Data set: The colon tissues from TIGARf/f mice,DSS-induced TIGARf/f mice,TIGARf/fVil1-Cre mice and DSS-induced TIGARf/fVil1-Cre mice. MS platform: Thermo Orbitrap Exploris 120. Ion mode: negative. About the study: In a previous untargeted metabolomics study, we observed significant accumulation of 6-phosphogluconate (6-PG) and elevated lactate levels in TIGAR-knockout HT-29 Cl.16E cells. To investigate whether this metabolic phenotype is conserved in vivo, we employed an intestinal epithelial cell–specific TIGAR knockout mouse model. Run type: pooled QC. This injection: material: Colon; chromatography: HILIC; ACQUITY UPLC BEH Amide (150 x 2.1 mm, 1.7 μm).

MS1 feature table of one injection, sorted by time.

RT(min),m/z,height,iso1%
7.77,704.0414,4.7e4,-
7.77,769.9959,4.7e4,63
7.77,912.0197,4.7e4,36
7.77,896.0482,4.6e4,35
7.77,658.0249,4.3e4,-
7.77,800.0684,4.1e4,42
7.77,890.0312,4.0e4,-
7.77,821.0296,3.9e4,-
7.77,817.0168,3.7e4,-
7.77,975.1209,3.6e4,-
7.77,701.9913,3.6e4,-
7.77,827.0401,3.5e4,-
7.77,798.0105,3.5e4,-
7.77,832.9906,3.2e4,27
7.77,754.0236,3.2e4,-
7.77,681.9857,2.9e4,-
7.77,906.0076,2.8e4,-
7.77,799.0498,2.8e4,-
7.77,691.0492,2.7e4,-
7.77,699.0246,2.6e4,-
7.77,789.9975,2.5e4,-
7.77,723.9692,2.4e4,-
7.77,994.0232,2.2e4,-
7.77,671.0449,2.2e4,-
7.77,851.9988,2.2e4,-
7.77,927.9921,2.2e4,-
7.77,672.0209,2.0e4,-
7.77,845.9903,2.0e4,-
7.78,563.0679,1.9e5,20
7.78,494.0467,1.3e5,16
7.78,970.6018,1.2e5,27
7.78,607.1818,1.1e5,23
7.78,496.1599,5.7e4,24
7.78,978.5898,5.6e4,94
7.78,1013.0884,4.7e4,-
7.78,643.0892,4.5e4,-
7.78,653.0665,4.1e4,-
7.78,763.9898,3.4e4,-
7.78,762.0299,3.4e4,-
7.78,655.0211,3.1e4,-
